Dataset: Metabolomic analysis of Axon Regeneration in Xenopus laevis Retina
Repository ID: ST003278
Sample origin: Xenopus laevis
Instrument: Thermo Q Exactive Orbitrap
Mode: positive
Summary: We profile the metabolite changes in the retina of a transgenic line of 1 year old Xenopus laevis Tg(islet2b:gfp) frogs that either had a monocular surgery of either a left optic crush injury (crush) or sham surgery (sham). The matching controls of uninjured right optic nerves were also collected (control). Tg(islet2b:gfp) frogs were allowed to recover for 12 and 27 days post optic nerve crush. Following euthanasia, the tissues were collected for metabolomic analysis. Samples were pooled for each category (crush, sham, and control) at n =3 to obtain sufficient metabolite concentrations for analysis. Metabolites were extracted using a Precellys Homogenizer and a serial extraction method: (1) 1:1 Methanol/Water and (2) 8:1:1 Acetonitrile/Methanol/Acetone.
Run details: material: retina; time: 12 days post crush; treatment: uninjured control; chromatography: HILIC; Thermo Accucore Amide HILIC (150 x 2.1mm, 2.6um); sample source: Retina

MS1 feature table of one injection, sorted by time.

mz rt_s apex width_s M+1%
488.357 46 1.9e6 4 34
522.318 46 1.9e6 4 25
597.339 46 1.8e6 3 32
393.209 46 1.8e6 4 18
371.092 46 1.8e6 4 16
89.116 46 1.8e6 7 -
326.378 46 1.8e6 3 24
664.462 46 1.7e6 4 33
318.279 46 1.7e6 3 21
337.146 46 1.7e6 3 18
641.365 46 1.6e6 4 30
476.306 46 1.6e6 4 15
587.274 46 1.6e6 3 27
698.423 46 1.5e6 4 36
493.313 46 1.5e6 4 32
553.313 46 1.5e6 3 32
101.108 46 1.5e6 9 -
631.300 46 1.5e6 4 29
119.118 46 1.5e6 3 -
100.112 46 1.4e6 4 -
409.183 46 1.4e6 4 -
106.065 46 1.4e6 7 -
328.232 46 1.4e6 4 -
242.284 46 1.3e6 3 -
130.159 46 1.3e6 4 -
675.327 46 1.3e6 3 34
123.079 46 1.3e6 3 -
270.279 46 1.3e6 3 -
368.352 46 1.3e6 5 -
537.339 46 1.3e6 4 32
453.209 46 1.2e6 3 8
527.274 46 1.2e6 4 33
708.488 46 1.2e6 4 33
414.336 46 1.2e6 3 -
321.131 46 1.2e6 3 29
182.190 46 1.2e6 4 -
313.198 46 1.1e6 3 -
296.294 46 1.1e6 3 -
141.139 46 1.1e6 3 -
94.066 46 1.1e6 8 -
340.321 46 1.1e6 4 -
108.081 46 1.1e6 7 -
444.331 46 1.0e6 5 28
387.087 46 1.0e6 3 24
118.086 46 1.0e6 3 -
685.392 46 9.8e5 5 37
437.235 46 9.8e5 4 26
497.235 46 9.7e5 5 -
348.326 46 9.7e5 3 -
449.287 46 9.7e5 3 31
153.139 46 9.5e5 3 -
129.139 46 9.5e5 5 -
581.365 46 9.3e5 5 30
188.164 46 9.2e5 5 -
543.248 46 9.0e5 4 26
111.092 46 8.9e5 4 -
314.305 46 8.9e5 3 25
372.258 46 8.9e5 4 -
91.055 46 8.8e5 3 -
571.300 46 8.8e5 4 29
146.980 46 8.7e5 5 -
312.289 46 8.7e5 3 24
742.449 46 8.6e5 4 35
478.292 46 8.5e5 4 27
509.287 46 8.5e5 3 -
483.248 46 8.4e5 3 25
193.181 46 8.4e5 3 -
114.128 46 8.3e5 4 -
615.326 46 8.2e5 4 31
368.425 46 8.2e5 3 34
251.185 46 8.1e5 3 -
150.128 46 8.0e5 3 -
302.284 46 8.0e5 7 -
127.123 46 8.0e5 5 -
308.243 46 7.9e5 4 -
366.292 46 7.8e5 3 -
719.353 46 7.6e5 4 -
405.053 46 7.3e5 3 -
97.076 46 7.3e5 4 -
625.391 46 7.2e5 4 39
374.341 46 7.1e5 5 -
330.315 46 7.0e5 5 -
520.332 46 6.9e5 4 -
659.353 46 6.9e5 5 -
84.064 46 6.8e5 4 -
212.149 46 6.8e5 3 -
313.321 46 6.7e5 3 -
174.149 46 6.4e5 5 -
338.260 46 6.4e5 4 -
481.261 46 6.3e5 5 -
277.105 46 6.1e5 5 -
301.075 46 6.1e5 5 -
729.418 46 6.0e5 6 -
206.083 46 6.0e5 4 -
240.180 46 5.9e5 8 -
472.362 46 5.9e5 4 -
479.095 46 5.9e5 4 -
285.328 46 5.9e5 3 -
752.515 46 5.9e5 4 43
270.315 46 5.9e5 5 -
336.274 46 5.8e5 5 -
495.089 46 5.8e5 4 32
81.988 46 5.7e5 7 -
312.362 46 5.7e5 5 -
763.379 46 5.4e5 5 -
506.323 46 5.4e5 4 -
254.284 46 5.3e5 7 -
786.475 46 5.3e5 3 40
195.123 46 5.2e5 3 -
158.154 46 5.2e5 6 -
202.180 46 5.0e5 6 -
296.243 46 5.0e5 3 -
443.334 46 5.0e5 3 -
541.261 46 5.0e5 5 -
155.154 46 4.9e5 5 -
158.117 46 4.9e5 10 -
239.149 46 4.7e5 3 -
465.261 46 4.6e5 6 -
557.178 46 4.6e5 4 -
550.350 46 4.6e5 4 -
564.358 46 4.5e5 5 -
669.417 46 4.4e5 4 -
326.253 46 4.3e5 4 -
516.388 46 4.3e5 4 -
71.082 46 4.3e5 4 -
280.300 46 4.2e5 7 -
285.290 46 4.1e5 5 -
258.279 46 4.1e5 5 -
120.081 46 3.9e5 8 -
511.085 46 3.9e5 3 -
405.260 46 3.8e5 5 -
703.379 46 3.8e5 4 -
560.415 46 3.6e5 4 -
272.294 46 3.5e5 7 -
525.288 46 3.5e5 5 -
299.305 46 3.5e5 3 -
134.096 46 3.5e5 5 -
389.250 46 3.4e5 6 -
415.302 46 3.4e5 3 -
507.328 46 3.4e5 4 -
416.285 46 3.3e5 5 -
268.211 46 3.3e5 4 -
434.266 46 3.3e5 4 -
400.305 46 3.2e5 6 -
356.315 46 3.2e5 7 -
462.297 46 3.2e5 4 -
499.221 46 3.2e5 7 -
428.337 46 3.1e5 5 -
228.232 46 3.0e5 4 -
368.288 46 3.0e5 4 -
350.166 46 3.0e5 3 -
91.054 46 2.9e5 7 -
215.125 46 2.9e5 10 -
807.405 46 2.9e5 7 -
391.193 46 2.8e5 4 -
104.103 46 2.8e5 7 -
291.216 46 2.7e5 10 -
721.349 46 2.7e5 7 -
796.541 46 2.6e5 5 -
354.284 46 2.5e5 5 -
386.238 46 2.5e5 6 -
830.502 46 2.5e5 5 -
186.185 46 2.5e5 4 -
439.221 46 2.5e5 5 -
747.405 46 2.4e5 9 -
569.313 46 2.4e5 6 -
590.425 46 2.4e5 5 -
441.176 46 2.4e5 7 -
106.087 46 2.4e5 6 -
280.191 46 2.4e5 6 -
328.321 46 2.4e5 9 -
271.274 46 2.3e5 6 -
74.096 46 2.3e5 4 -
634.452 46 2.3e5 6 -
425.286 46 2.3e5 9 -
407.050 46 2.3e5 6 -
148.097 46 2.3e5 7 -
347.130 46 2.1e5 5 -
255.156 46 2.1e5 4 -
222.170 46 2.1e5 6 -
546.399 46 2.0e5 5 -
271.151 46 2.0e5 6 -
594.376 46 1.9e5 3 -
183.162 46 1.9e5 6 -
502.372 46 1.9e5 10 -
283.175 46 1.9e5 6 -
208.118 47 2.6e5 4 -
334.287 47 1.9e5 6 -
87.699 48 2.2e5 8 -
789.310 48 2.2e5 7 -
299.121 53 1.7e6 4 22
460.268 53 1.6e6 4 33
79.990 53 1.5e6 4 -
443.333 53 1.1e6 4 18
432.237 53 1.0e6 7 -
482.404 53 1.0e6 4 26
118.123 53 9.0e5 4 -
493.312 53 8.7e5 4 -
438.378 53 8.7e5 4 31
487.359 53 8.6e5 7 -
